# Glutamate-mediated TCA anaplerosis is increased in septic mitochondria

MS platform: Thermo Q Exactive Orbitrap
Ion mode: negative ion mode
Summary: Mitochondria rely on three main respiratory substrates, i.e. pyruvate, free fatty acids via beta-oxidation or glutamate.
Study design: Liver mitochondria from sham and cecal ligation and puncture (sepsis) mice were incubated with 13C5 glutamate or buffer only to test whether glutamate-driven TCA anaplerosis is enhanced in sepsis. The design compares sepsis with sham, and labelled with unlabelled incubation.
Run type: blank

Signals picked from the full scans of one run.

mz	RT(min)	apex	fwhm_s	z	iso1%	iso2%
187.010	9.44	1.2e5	22	-	-	-
174.993	9.45	1.5e5	88	-	-	-
119.035	9.56	1.0e6	8	-	-	-
382.045	9.57	1.9e5	8	-	-	-
343.033	9.63	1.4e5	112	-	-	-
142.021	9.72	1.4e6	462	-	-	-
185.031	9.72	2.2e5	118	-	-	-
207.026	9.72	1.3e5	42	-	-	-
223.000	9.73	1.4e5	76	-	-	-
168.990	9.77	2.0e5	144	-	-	-
189.009	9.77	1.9e5	136	-	-	-
349.050	9.78	5.7e5	118	-	-	-
156.991	9.78	4.2e5	214	-	-	-
113.000	9.79	1.6e5	110	-	-	-
83.014	9.79	1.2e5	395	-	-	-
119.035	9.80	9.7e5	18	-	-	-
306.027	9.80	2.1e5	136	-	-	-
431.054	9.82	1.5e5	89	-	-	-
261.030	9.83	4.0e5	89	1	11	-
169.062	9.83	3.9e5	402	-	-	-
227.054	9.83	2.8e5	89	-	-	-
123.009	9.83	1.9e5	147	-	-	-
226.146	9.84	1.2e6	266	-	-	-
187.109	9.84	4.0e5	163	1	12	-
284.260	9.87	1.3e5	157	-	-	-
119.035	9.97	8.7e5	4	1	5	-
164.003	9.98	7.8e5	8	-	-	-
225.995	10.04	1.7e5	17	-	-	-
146.966	10.05	6.5e5	10	-	-	-
119.947	10.06	2.1e5	20	-	-	-
174.002	10.06	1.4e5	18	-	-	-
188.018	10.07	1.8e6	18	1	4	-
143.992	10.07	1.6e6	18	-	-	-
219.978	10.08	1.2e5	19	-	-	-
119.035	10.10	7.6e5	9	-	-	-
179.035	10.15	1.2e5	227	-	-	-
176.036	10.16	1.8e5	392	-	-	-
161.036	10.16	1.2e5	113	-	-	-
122.025	10.17	2.1e6	283	1	7	-
94.030	10.17	1.6e6	193	-	-	-
